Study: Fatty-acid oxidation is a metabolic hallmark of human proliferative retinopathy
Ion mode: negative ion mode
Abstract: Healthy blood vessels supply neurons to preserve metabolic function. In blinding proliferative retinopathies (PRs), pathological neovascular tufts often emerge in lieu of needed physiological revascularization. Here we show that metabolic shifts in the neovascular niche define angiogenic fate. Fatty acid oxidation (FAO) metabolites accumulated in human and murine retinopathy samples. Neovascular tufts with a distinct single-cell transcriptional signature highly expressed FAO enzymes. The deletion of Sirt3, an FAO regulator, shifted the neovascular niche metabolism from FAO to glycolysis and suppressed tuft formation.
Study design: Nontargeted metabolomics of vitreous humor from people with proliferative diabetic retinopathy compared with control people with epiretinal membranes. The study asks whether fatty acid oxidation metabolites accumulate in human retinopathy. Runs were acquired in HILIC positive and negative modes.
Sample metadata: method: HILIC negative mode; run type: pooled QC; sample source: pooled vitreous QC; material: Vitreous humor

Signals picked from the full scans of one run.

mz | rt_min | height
166.018 | 3.38 | 1.3e6
717.047 | 3.39 | 1.8e5
134.028 | 3.39 | 1.4e5
212.085 | 3.39 | 3.8e5
374.015 | 3.40 | 1.4e5
141.026 | 3.40 | 1.0e6
141.028 | 3.40 | 6.9e5
223.032 | 3.40 | 2.9e5
331.000 | 3.40 | 2.0e5
510.025 | 3.41 | 3.3e5
122.022 | 3.41 | 3.2e5
214.082 | 3.41 | 2.2e5
634.041 | 3.41 | 1.2e6
455.014 | 3.41 | 9.4e5
441.034 | 3.41 | 7.8e5
673.030 | 3.41 | 5.3e5
492.990 | 3.41 | 4.6e5
567.028 | 3.41 | 4.4e5
731.037 | 3.41 | 4.1e5
70.340 | 3.41 | 2.3e5
428.023 | 3.42 | 4.1e5
701.027 | 3.42 | 2.7e5
212.089 | 3.42 | 1.6e5
139.979 | 3.43 | 2.9e5
471.034 | 3.44 | 8.7e5
537.016 | 3.44 | 6.8e5
739.003 | 3.44 | 3.8e5
223.008 | 3.44 | 3.0e5
70.340 | 3.44 | 1.8e5
117.056 | 3.44 | 1.2e6
127.051 | 3.45 | 1.0e6
174.088 | 3.45 | 4.3e5
256.092 | 3.45 | 3.7e5
212.064 | 3.46 | 3.8e5
140.992 | 3.46 | 2.3e5
649.032 | 3.47 | 3.1e5
141.033 | 3.47 | 2.1e5
338.095 | 3.47 | 1.7e5
196.029 | 3.48 | 4.8e5
499.329 | 3.48 | 2.7e5
158.912 | 3.48 | 2.7e5
349.013 | 3.48 | 3.5e5
127.040 | 3.48 | 2.9e5
267.091 | 3.48 | 2.2e5
475.307 | 3.48 | 2.0e5
292.011 | 3.48 | 1.9e5
185.007 | 3.49 | 7.0e5
719.087 | 3.49 | 5.4e5
131.083 | 3.49 | 3.8e5
213.049 | 3.49 | 3.4e5
431.016 | 3.49 | 3.0e5
637.083 | 3.50 | 9.4e5
212.085 | 3.50 | 3.0e5
513.019 | 3.50 | 2.4e5
228.062 | 3.50 | 2.0e5
146.059 | 3.50 | 4.0e5
526.346 | 3.50 | 2.4e5
659.063 | 3.50 | 2.2e5
282.057 | 3.51 | 5.8e5
494.302 | 3.51 | 4.3e5
188.986 | 3.51 | 3.7e5
103.004 | 3.51 | 2.4e5
555.079 | 3.51 | 1.5e6
331.050 | 3.51 | 1.2e6
364.061 | 3.51 | 5.1e5
446.064 | 3.51 | 4.8e5
212.084 | 3.51 | 3.8e5
109.041 | 3.51 | 3.5e5
413.053 | 3.51 | 1.1e6
249.047 | 3.51 | 1.0e6
313.113 | 3.51 | 9.6e5
128.035 | 3.51 | 9.4e5
286.102 | 3.51 | 6.3e5
115.040 | 3.51 | 5.6e5
577.060 | 3.51 | 4.2e5
477.119 | 3.51 | 2.7e5
638.086 | 3.51 | 2.3e5
167.044 | 3.52 | 8.6e5
559.123 | 3.52 | 2.5e5
641.128 | 3.52 | 2.4e5
392.075 | 3.52 | 5.7e5
74.025 | 3.52 | 4.0e5
492.286 | 3.52 | 2.7e5
414.254 | 3.52 | 2.5e5
141.041 | 3.53 | 2.7e5
395.116 | 3.53 | 2.6e5
119.054 | 3.54 | 3.5e5
101.072 | 3.54 | 2.0e5
581.370 | 3.54 | 1.9e5
227.053 | 3.54 | 1.9e5
201.058 | 3.54 | 3.8e5
495.056 | 3.55 | 6.1e5
230.039 | 3.55 | 3.9e5
225.080 | 3.55 | 3.2e5
145.051 | 3.55 | 2.6e5
537.343 | 3.55 | 3.0e5
213.074 | 3.55 | 2.8e5
528.066 | 3.55 | 2.6e5
75.009 | 3.55 | 1.9e5
420.265 | 3.55 | 1.4e5
143.991 | 3.55 | 9.6e5
425.291 | 3.55 | 4.8e5
126.905 | 3.56 | 1.5e6
486.315 | 3.56 | 2.3e5
493.318 | 3.56 | 1.8e5
147.066 | 3.56 | 3.4e5
203.029 | 3.56 | 2.1e5
212.064 | 3.57 | 3.5e5
131.071 | 3.57 | 2.8e5
205.054 | 3.57 | 1.9e5
365.223 | 3.58 | 4.0e5
214.079 | 3.58 | 2.2e5
125.011 | 3.58 | 1.7e5
366.055 | 3.58 | 3.2e5
649.032 | 3.58 | 2.8e5
448.058 | 3.58 | 2.8e5
452.020 | 3.58 | 2.1e5
195.025 | 3.59 | 4.0e5
267.010 | 3.59 | 1.9e5
206.011 | 3.59 | 9.9e5
202.049 | 3.59 | 2.3e5
263.073 | 3.59 | 2.0e5
126.003 | 3.60 | 3.7e5
174.059 | 3.60 | 2.5e5
481.318 | 3.60 | 2.3e5
100.934 | 3.60 | 2.2e5
283.264 | 3.60 | 2.0e5
209.074 | 3.60 | 1.8e5
119.017 | 3.60 | 5.3e5
410.988 | 3.60 | 4.9e5
284.052 | 3.60 | 4.1e5
211.059 | 3.60 | 2.4e5
262.070 | 3.61 | 1.3e6
344.073 | 3.61 | 2.9e5
76.970 | 3.61 | 2.1e5
281.062 | 3.61 | 1.6e5
103.040 | 3.61 | 1.4e6
142.022 | 3.61 | 6.9e5
731.036 | 3.61 | 3.5e5
130.087 | 3.61 | 2.3e5
317.021 | 3.61 | 1.9e5
485.024 | 3.61 | 1.8e5
406.250 | 3.61 | 1.8e5
574.995 | 3.62 | 5.3e5
428.022 | 3.62 | 3.7e5
510.025 | 3.62 | 2.6e5
592.029 | 3.62 | 1.8e5
727.364 | 3.62 | 1.7e5
716.045 | 3.62 | 3.8e5
212.083 | 3.62 | 3.1e5
434.300 | 3.62 | 1.9e5
200.062 | 3.62 | 1.8e5
225.080 | 3.62 | 3.0e5
426.076 | 3.62 | 1.9e5
431.281 | 3.62 | 1.7e5
124.991 | 3.63 | 1.6e6
212.065 | 3.63 | 3.4e5
617.350 | 3.63 | 2.6e5
467.011 | 3.63 | 1.5e5
567.028 | 3.63 | 3.2e5
391.238 | 3.63 | 1.7e5
485.313 | 3.64 | 8.7e5
463.307 | 3.64 | 3.2e5
169.017 | 3.64 | 2.9e5
450.294 | 3.64 | 1.6e5
214.082 | 3.64 | 2.9e5
475.307 | 3.64 | 1.6e5
156.028 | 3.65 | 5.2e5
212.086 | 3.65 | 3.3e5
264.016 | 3.65 | 2.4e5
161.045 | 3.65 | 1.6e5
526.346 | 3.65 | 2.0e5
581.370 | 3.65 | 1.8e5
673.030 | 3.65 | 4.0e5
390.254 | 3.65 | 2.6e5
235.112 | 3.65 | 2.3e5
278.154 | 3.65 | 2.1e5
701.027 | 3.65 | 1.9e5
416.270 | 3.65 | 1.7e5
220.065 | 3.66 | 1.6e5
205.160 | 3.67 | 1.3e5
635.360 | 3.68 | 2.9e5
82.003 | 3.68 | 2.3e5
508.318 | 3.68 | 2.1e5
100.934 | 3.68 | 1.9e5
214.079 | 3.68 | 1.8e5
495.006 | 3.68 | 1.7e5
476.339 | 3.68 | 1.5e5
551.359 | 3.68 | 1.6e5
727.363 | 3.68 | 1.4e5
124.991 | 3.69 | 1.5e6
739.003 | 3.69 | 2.7e5
201.026 | 3.69 | 2.7e5
83.011 | 3.69 | 2.3e5
489.284 | 3.69 | 1.9e5
364.239 | 3.69 | 4.3e5
212.064 | 3.69 | 3.5e5
605.041 | 3.69 | 2.8e5
241.106 | 3.69 | 2.2e5
339.050 | 3.69 | 2.1e5
691.388 | 3.69 | 2.1e5
399.024 | 3.69 | 2.1e5
306.018 | 3.69 | 1.3e5
205.054 | 3.69 | 1.6e5
492.990 | 3.70 | 5.2e5
235.112 | 3.70 | 2.0e5
206.995 | 3.70 | 1.7e5
101.061 | 3.70 | 2.5e5
211.064 | 3.71 | 4.0e5
161.045 | 3.71 | 1.4e5
159.103 | 3.71 | 7.2e5
122.022 | 3.71 | 3.4e5
635.360 | 3.71 | 2.0e5
553.338 | 3.72 | 1.4e5
212.085 | 3.73 | 2.8e5
385.008 | 3.73 | 2.5e5
467.011 | 3.73 | 2.0e5
463.013 | 3.73 | 1.9e5
383.234 | 3.73 | 1.6e5
133.051 | 3.73 | 9.1e5
716.045 | 3.73 | 3.4e5
305.041 | 3.73 | 2.9e5
435.276 | 3.73 | 2.8e5
331.000 | 3.73 | 2.0e5
178.088 | 3.73 | 1.8e5
592.029 | 3.73 | 1.7e5
306.149 | 3.73 | 1.5e5
124.991 | 3.74 | 1.7e6
554.372 | 3.74 | 1.9e5
73.029 | 3.74 | 1.4e5
449.292 | 3.74 | 5.2e5
246.981 | 3.74 | 2.5e5
434.299 | 3.74 | 2.2e5
154.947 | 3.75 | 2.0e5
100.934 | 3.76 | 2.2e5
155.002 | 3.76 | 6.9e5
186.974 | 3.76 | 4.7e5
131.046 | 3.77 | 1.0e6
101.024 | 3.77 | 4.1e5
213.074 | 3.77 | 3.2e5
177.047 | 3.77 | 2.8e5
486.315 | 3.77 | 2.4e5
442.271 | 3.77 | 1.8e5
467.302 | 3.77 | 3.9e5
253.075 | 3.77 | 3.3e5
139.038 | 3.77 | 3.2e5
493.318 | 3.77 | 2.1e5
329.128 | 3.77 | 1.7e5
176.039 | 3.77 | 1.6e5
511.328 | 3.78 | 1.5e6
141.071 | 3.78 | 4.5e5
108.996 | 3.78 | 4.3e5
128.005 | 3.78 | 3.0e5
195.051 | 3.78 | 2.7e5
214.082 | 3.78 | 2.6e5
482.302 | 3.78 | 2.0e5
599.381 | 3.78 | 1.8e5
299.006 | 3.79 | 2.6e5
495.303 | 3.79 | 1.7e5
459.059 | 3.79 | 1.7e5
727.364 | 3.79 | 1.5e5
485.025 | 3.79 | 1.5e5
131.046 | 3.79 | 1.3e6
213.049 | 3.79 | 8.2e5
468.286 | 3.79 | 4.0e5
317.021 | 3.79 | 1.9e5
328.985 | 3.79 | 1.7e5
255.108 | 3.79 | 1.3e6
104.043 | 3.79 | 7.0e5
176.984 | 3.79 | 3.0e5
114.020 | 3.79 | 2.4e5
250.108 | 3.79 | 1.7e5
339.050 | 3.79 | 1.6e5
136.991 | 3.79 | 1.3e5
100.010 | 3.80 | 1.5e5
337.111 | 3.80 | 4.1e5
419.114 | 3.81 | 2.5e5
229.069 | 3.81 | 3.1e5
235.017 | 3.81 | 2.2e5
501.117 | 3.81 | 1.8e5
285.047 | 3.81 | 1.8e5
295.053 | 3.81 | 1.6e5
160.922 | 3.82 | 2.8e5
263.103 | 3.83 | 5.9e5
267.046 | 3.83 | 4.3e5
431.053 | 3.83 | 3.8e5
258.047 | 3.83 | 2.5e5
117.056 | 3.83 | 2.3e5
141.041 | 3.83 | 2.0e5
254.961 | 3.83 | 1.6e5
510.297 | 3.83 | 1.4e5
131.083 | 3.83 | 4.1e5
212.086 | 3.83 | 3.8e5
349.050 | 3.83 | 3.7e5
162.920 | 3.83 | 2.6e5
212.055 | 3.83 | 2.2e5
340.051 | 3.83 | 1.7e5
318.068 | 3.83 | 1.4e5
141.029 | 3.83 | 3.4e5
635.360 | 3.83 | 2.0e5
236.065 | 3.84 | 7.7e5
581.044 | 3.84 | 4.0e5
212.083 | 3.84 | 3.6e5
303.005 | 3.84 | 2.0e5
141.034 | 3.85 | 1.9e5
141.031 | 3.85 | 3.2e5
508.317 | 3.85 | 1.9e5
242.065 | 3.85 | 1.8e5
200.989 | 3.85 | 1.4e5
381.010 | 3.85 | 1.3e5
499.040 | 3.86 | 6.3e5
357.016 | 3.86 | 3.8e5
432.048 | 3.86 | 1.9e5
417.037 | 3.86 | 1.7e6
92.928 | 3.86 | 1.4e6
526.988 | 3.86 | 6.4e5
268.042 | 3.86 | 2.8e5
526.346 | 3.86 | 2.1e5
141.043 | 3.86 | 2.0e5
690.999 | 3.86 | 1.9e5
663.048 | 3.86 | 1.7e5
115.040 | 3.86 | 3.9e5
173.032 | 3.86 | 2.7e5
322.968 | 3.86 | 2.4e5
517.294 | 3.86 | 2.3e5
475.284 | 3.86 | 2.3e5
484.977 | 3.86 | 2.2e5
444.985 | 3.87 | 1.1e6
364.979 | 3.87 | 7.7e5
461.268 | 3.87 | 4.6e5
402.975 | 3.87 | 3.9e5
608.991 | 3.87 | 3.3e5
192.931 | 3.87 | 2.9e5
439.019 | 3.87 | 2.5e5
528.985 | 3.87 | 2.4e5
250.968 | 3.87 | 1.8e5
444.242 | 3.87 | 1.7e5
212.021 | 3.87 | 1.7e5
275.012 | 3.87 | 5.8e5
160.999 | 3.87 | 5.3e5
320.971 | 3.87 | 5.0e5
211.020 | 3.87 | 3.1e5
141.001 | 3.87 | 2.5e5
501.299 | 3.87 | 2.1e5
162.996 | 3.87 | 1.8e5
111.006 | 3.87 | 1.3e5
198.976 | 3.88 | 1.6e6
283.041 | 3.88 | 5.4e5
193.009 | 3.88 | 4.6e5
117.976 | 3.88 | 4.5e5
190.933 | 3.88 | 3.1e5
489.282 | 3.88 | 2.8e5
158.912 | 3.88 | 2.6e5
169.990 | 3.88 | 2.5e5
502.943 | 3.88 | 2.5e5
474.996 | 3.88 | 2.4e5
312.986 | 3.88 | 2.3e5
350.045 | 3.88 | 2.2e5
160.911 | 3.88 | 2.2e5
156.965 | 3.88 | 2.0e5
447.048 | 3.88 | 1.7e5
140.996 | 3.88 | 1.5e5
143.032 | 3.88 | 1.1e6
137.024 | 3.88 | 1.0e6
157.012 | 3.88 | 8.1e5
310.989 | 3.88 | 5.4e5
392.993 | 3.88 | 5.0e5
365.045 | 3.88 | 4.9e5
420.941 | 3.88 | 4.0e5
446.982 | 3.88 | 3.8e5
567.355 | 3.88 | 3.5e5
266.076 | 3.88 | 3.4e5
163.991 | 3.88 | 2.8e5
422.938 | 3.88 | 2.1e5
296.927 | 3.88 | 2.0e5
238.968 | 3.88 | 1.9e5
363.985 | 3.88 | 1.8e5
231.063 | 3.88 | 1.8e5
598.398 | 3.88 | 1.7e5
100.497 | 3.88 | 1.6e5
378.930 | 3.88 | 1.5e5
216.049 | 3.89 | 1.6e6
515.323 | 3.89 | 1.5e6
555.356 | 3.89 | 9.3e5
529.338 | 3.89 | 7.3e5
129.017 | 3.89 | 4.8e5
571.351 | 3.89 | 3.5e5
584.381 | 3.89 | 2.8e5
581.372 | 3.89 | 2.4e5
536.312 | 3.89 | 1.8e5
164.464 | 3.89 | 1.6e5
394.990 | 3.89 | 1.6e5
553.338 | 3.89 | 1.5e5
524.312 | 3.89 | 5.1e5
174.002 | 3.89 | 4.5e5
557.335 | 3.89 | 4.2e5
313.052 | 3.89 | 3.8e5
269.088 | 3.89 | 3.4e5
472.281 | 3.89 | 2.5e5
186.974 | 3.89 | 2.3e5
